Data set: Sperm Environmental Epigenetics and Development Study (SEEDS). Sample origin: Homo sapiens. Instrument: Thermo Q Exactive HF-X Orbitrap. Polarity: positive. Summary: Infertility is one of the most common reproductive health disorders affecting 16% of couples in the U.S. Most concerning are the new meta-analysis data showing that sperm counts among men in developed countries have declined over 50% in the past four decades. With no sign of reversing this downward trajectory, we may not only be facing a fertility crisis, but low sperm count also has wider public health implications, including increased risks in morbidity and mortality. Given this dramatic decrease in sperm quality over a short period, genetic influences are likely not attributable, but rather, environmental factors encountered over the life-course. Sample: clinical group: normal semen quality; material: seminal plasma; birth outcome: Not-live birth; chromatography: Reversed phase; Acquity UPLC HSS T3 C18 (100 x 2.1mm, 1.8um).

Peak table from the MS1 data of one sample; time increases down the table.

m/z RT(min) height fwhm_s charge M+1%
305.1744 9.01 3.5e6 4 - -
223.1303 9.01 2.9e6 9 - -
163.0605 9.01 2.0e6 22 - -
257.1357 9.01 1.9e6 9 - -
195.0867 9.01 1.6e6 20 - -
191.1042 9.01 1.5e6 9 - -
287.1639 9.01 1.3e6 4 - -
151.1118 9.01 8.3e5 9 - -
452.3004 9.03 2.2e7 6 1 26
409.1895 9.03 1.9e7 7 - -
91.0542 9.03 3.5e6 6 - -
420.2378 9.03 2.9e6 7 1 27
95.0855 9.03 2.4e6 6 - -
105.0699 9.03 1.8e6 6 - -
133.1012 9.03 1.3e6 6 - -
375.2138 9.03 1.3e6 6 - -
93.0699 9.03 1.1e6 7 - -
193.1214 9.03 7.7e5 6 - -
516.2958 9.05 2.2e6 7 - -
487.2551 9.05 2.2e6 4 - -
421.1307 9.05 1.0e6 9 - -
163.9766 9.10 2.4e7 16 - -
166.9848 9.10 2.0e7 24 - -
211.0940 9.10 1.9e7 6 - -
450.2848 9.10 1.7e7 5 1 28
390.2272 9.10 4.9e6 5 - -
217.1434 9.10 4.6e6 6 - -
101.0961 9.10 1.8e6 103 - -
125.0962 9.10 1.7e6 6 - -
197.0106 9.10 1.2e6 102 - -
729.8690 9.10 1.1e6 11 - -
146.9741 9.10 8.0e5 101 - -
741.3586 9.13 6.5e6 6 - -
409.2194 9.13 4.4e6 6 - -
741.1080 9.13 4.1e6 6 2 127
407.2037 9.13 1.7e6 12 - -
730.1200 9.13 1.4e6 6 - -
724.6248 9.16 2.0e7 5 - -
724.3740 9.16 1.1e7 5 2 120
725.1260 9.16 8.4e6 5 - -
